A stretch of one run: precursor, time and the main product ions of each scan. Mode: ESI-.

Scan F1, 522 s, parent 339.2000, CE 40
183.0123 : 416; 184.0191 : 42; 201.0711 : 290; 202.0788 : 871; 202.1026 : 53; 203.0869 : 673; 339.1997 : 999

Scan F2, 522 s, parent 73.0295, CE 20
56.7024 : 999

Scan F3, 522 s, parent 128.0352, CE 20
79.1100 : 97; 128.0354 : 999

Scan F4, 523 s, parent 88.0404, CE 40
60.7492 : 63; 64.2194 : 67; 76.2447 : 66; 85.1930 : 78; 88.0404 : 999

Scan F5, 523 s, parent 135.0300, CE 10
134.8674 : 10; 134.8947 : 999; 134.9214 : 7; 134.9364 : 7; 135.0441 : 131

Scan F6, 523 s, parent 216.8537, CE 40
59.0139 : 141; 99.9257 : 49; 116.9286 : 784; 174.9920 : 41; 199.8511 : 999; 202.0788 : 121; 203.0875 : 101; 216.8538 : 634

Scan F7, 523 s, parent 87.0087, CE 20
87.0035 : 999; 87.0454 : 161

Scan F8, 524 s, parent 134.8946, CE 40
66.0098 : 65; 92.0265 : 10; 93.0207 : 33; 93.0346 : 14; 99.9258 : 41; 108.0316 : 31; 120.0214 : 10; 134.8947 : 999

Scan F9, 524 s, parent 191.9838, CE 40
59.0139 : 999; 67.9224 : 51; 109.8962 : 53; 132.9201 : 57; 132.9707 : 181; 176.9608 : 142

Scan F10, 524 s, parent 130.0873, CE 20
51.7463 : 59; 130.0874 : 999

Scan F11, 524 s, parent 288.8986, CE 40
78.9593 : 50; 201.0719 : 312; 202.0788 : 942; 203.0867 : 835; 211.8760 : 91; 226.8997 : 70; 229.8856 : 999; 244.9090 : 558; 246.8886 : 95; 251.8292 : 41; 261.8766 : 63; 270.8882 : 71; 288.8993 : 304

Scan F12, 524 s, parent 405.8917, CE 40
71.0139 : 42; 80.9652 : 512; 201.0710 : 342; 202.0788 : 999; 203.0519 : 45; 203.0867 : 972; 347.7754 : 45

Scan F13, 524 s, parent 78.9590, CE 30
62.7888 : 135; 78.9589 : 999

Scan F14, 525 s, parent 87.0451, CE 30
87.0034 : 999; 87.0453 : 157

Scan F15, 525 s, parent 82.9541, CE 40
52.4634 : 12; 58.7557 : 13; 82.9541 : 999

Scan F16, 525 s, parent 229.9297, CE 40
138.1606 : 45; 201.0715 : 330; 202.0788 : 916; 203.0868 : 999

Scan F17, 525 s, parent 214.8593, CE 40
59.0140 : 44; 61.9885 : 41; 114.9342 : 297; 116.9286 : 304; 197.8567 : 818; 201.0719 : 306; 202.0788 : 999; 203.0872 : 802; 214.8595 : 588

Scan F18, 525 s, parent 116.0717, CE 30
99.9258 : 999; 116.0717 : 175

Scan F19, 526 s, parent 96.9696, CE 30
78.9591 : 999; 96.9699 : 551

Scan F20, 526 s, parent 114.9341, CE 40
84.9386 : 16; 97.9313 : 224; 99.9260 : 19; 114.9340 : 999

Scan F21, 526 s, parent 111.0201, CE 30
110.9759 : 201; 111.0100 : 247; 111.0202 : 999

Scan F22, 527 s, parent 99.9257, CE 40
62.4306 : 24; 68.7271 : 24; 99.9258 : 999

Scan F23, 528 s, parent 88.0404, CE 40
50.5809 : 76; 59.4670 : 69; 62.8466 : 71; 68.2338 : 65; 88.0403 : 999

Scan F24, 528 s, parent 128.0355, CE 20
65.4306 : 99; 88.3415 : 102; 99.9939 : 114; 128.0350 : 999

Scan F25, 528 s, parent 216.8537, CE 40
59.0138 : 126; 99.9257 : 46; 116.9285 : 819; 199.8510 : 999; 201.0720 : 44; 202.0788 : 158; 203.0868 : 152; 216.8536 : 672

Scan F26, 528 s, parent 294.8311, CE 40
96.9604 : 54; 116.9287 : 298; 176.8961 : 120; 194.9058 : 111; 201.0710 : 289; 202.0788 : 999; 203.0871 : 859; 259.8168 : 234; 276.8201 : 816; 294.8312 : 214

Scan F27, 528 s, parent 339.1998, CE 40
183.0122 : 411; 201.0717 : 318; 202.0788 : 997; 203.0512 : 43; 203.0867 : 975; 339.1997 : 999

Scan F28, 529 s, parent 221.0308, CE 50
178.9849 : 63; 201.0721 : 246; 202.0788 : 999; 203.0866 : 792

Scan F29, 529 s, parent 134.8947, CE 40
66.0097 : 49; 92.0265 : 14; 93.0207 : 30; 93.0346 : 13; 99.9257 : 50; 108.0315 : 30; 120.0218 : 10; 134.8946 : 999

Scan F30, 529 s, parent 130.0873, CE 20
66.2056 : 55; 105.4759 : 57; 127.5057 : 53; 130.0874 : 999

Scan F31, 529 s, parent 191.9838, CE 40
59.0138 : 999; 132.9713 : 126; 152.0871 : 50; 153.1040 : 63; 176.9595 : 91

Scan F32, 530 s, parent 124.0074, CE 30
79.9574 : 263; 124.0074 : 999

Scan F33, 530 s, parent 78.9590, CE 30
78.9190 : 309; 78.9590 : 508; 79.0176 : 999

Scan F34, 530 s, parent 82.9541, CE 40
66.9592 : 27; 70.0462 : 12; 82.9542 : 999

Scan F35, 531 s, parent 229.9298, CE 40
201.0711 : 295; 202.0788 : 963; 203.0868 : 999

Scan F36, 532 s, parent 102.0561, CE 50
50.2540 : 947; 87.2244 : 999

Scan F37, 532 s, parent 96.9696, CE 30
58.9347 : 218; 78.9593 : 999; 78.9665 : 389; 96.9697 : 699

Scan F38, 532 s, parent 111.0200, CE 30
69.6894 : 132; 111.0197 : 999

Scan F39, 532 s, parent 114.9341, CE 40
84.9390 : 15; 97.9313 : 208; 99.9258 : 24; 114.9341 : 999

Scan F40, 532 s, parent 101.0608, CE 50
84.9511 : 96; 101.0607 : 999

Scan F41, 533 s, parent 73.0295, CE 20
51.8516 : 911; 60.1254 : 999

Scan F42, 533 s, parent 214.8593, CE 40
114.9340 : 303; 116.9285 : 320; 197.8566 : 721; 201.0712 : 360; 202.0788 : 999; 203.0867 : 801; 214.8595 : 517

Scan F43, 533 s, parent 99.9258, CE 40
55.3753 : 25; 58.5932 : 27; 85.6463 : 23; 89.5376 : 25; 99.9258 : 999

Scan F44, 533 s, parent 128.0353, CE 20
94.1283 : 119; 95.4703 : 106; 99.9943 : 164; 128.0353 : 999

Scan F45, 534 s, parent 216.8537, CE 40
59.0138 : 100; 99.9257 : 52; 116.9285 : 785; 199.8510 : 999; 202.0788 : 133; 203.0870 : 114; 216.8537 : 706

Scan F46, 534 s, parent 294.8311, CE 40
96.9601 : 58; 116.9286 : 350; 176.8959 : 117; 194.9057 : 74; 201.0715 : 313; 202.0788 : 971; 203.0870 : 912; 259.8176 : 256; 276.7845 : 72; 276.8210 : 999; 294.8324 : 184

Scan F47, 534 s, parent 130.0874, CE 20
92.7014 : 57; 130.0873 : 999

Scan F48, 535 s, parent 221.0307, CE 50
59.0140 : 85; 178.9850 : 56; 201.0714 : 337; 202.0788 : 999; 202.1032 : 50; 203.0867 : 903

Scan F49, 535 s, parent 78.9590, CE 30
56.6762 : 245; 57.4348 : 284; 75.5282 : 280; 78.9593 : 999

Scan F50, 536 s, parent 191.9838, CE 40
59.0139 : 999; 99.9263 : 100; 132.9709 : 182

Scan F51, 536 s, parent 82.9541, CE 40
66.9593 : 21; 82.9542 : 999

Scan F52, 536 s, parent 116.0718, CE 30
99.9259 : 999; 116.0718 : 128

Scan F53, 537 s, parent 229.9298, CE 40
66.3847 : 48; 201.0714 : 343; 202.0788 : 999; 203.0868 : 984

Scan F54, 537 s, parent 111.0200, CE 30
75.1156 : 133; 78.5699 : 128; 83.2966 : 136; 106.1509 : 177; 111.0202 : 999

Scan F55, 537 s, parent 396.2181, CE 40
201.0722 : 244; 202.0788 : 895; 203.0864 : 851; 351.1972 : 94; 366.2175 : 42; 380.1884 : 61; 396.2172 : 999

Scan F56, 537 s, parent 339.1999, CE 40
183.0121 : 330; 199.8509 : 46; 201.0719 : 269; 202.0788 : 807; 203.0870 : 747; 339.2000 : 999

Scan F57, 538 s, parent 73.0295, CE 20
51.4482 : 985; 60.7488 : 999; 69.6255 : 981

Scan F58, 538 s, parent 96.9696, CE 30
55.9713 : 218; 78.9594 : 999; 78.9667 : 464; 96.9698 : 687

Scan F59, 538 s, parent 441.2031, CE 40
53.9159 : 18; 201.0720 : 115; 202.0788 : 438; 203.0869 : 381; 254.1545 : 81; 294.1501 : 42; 348.1980 : 33; 384.1313 : 34; 434.4876 : 20; 441.2026 : 999

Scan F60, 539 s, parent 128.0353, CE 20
128.0121 : 153; 128.0354 : 999

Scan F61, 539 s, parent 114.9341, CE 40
84.9387 : 22; 97.9313 : 234; 99.9259 : 18; 114.9340 : 999

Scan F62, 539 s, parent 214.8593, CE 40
53.9264 : 47; 61.9887 : 56; 99.0840 : 47; 114.9342 : 378; 116.9287 : 355; 170.9243 : 67; 197.8567 : 999; 201.0718 : 339; 202.0788 : 914; 203.0868 : 856; 214.8591 : 596

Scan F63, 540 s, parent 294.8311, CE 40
96.9608 : 60; 116.9284 : 373; 168.0272 : 43; 176.8957 : 192; 194.9065 : 159; 201.0716 : 263; 202.0788 : 848; 203.0866 : 772; 222.1589 : 45; 244.8315 : 64; 259.8181 : 297; 276.8206 : 999; 294.8325 : 152

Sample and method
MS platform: Thermo Orbitrap Exploris 120
Sample: run type: pooled QC; material: Colon; chromatography: HILIC; Premier ZHILIC column (2.1 × 100 mm, 1.7 μm)
Project: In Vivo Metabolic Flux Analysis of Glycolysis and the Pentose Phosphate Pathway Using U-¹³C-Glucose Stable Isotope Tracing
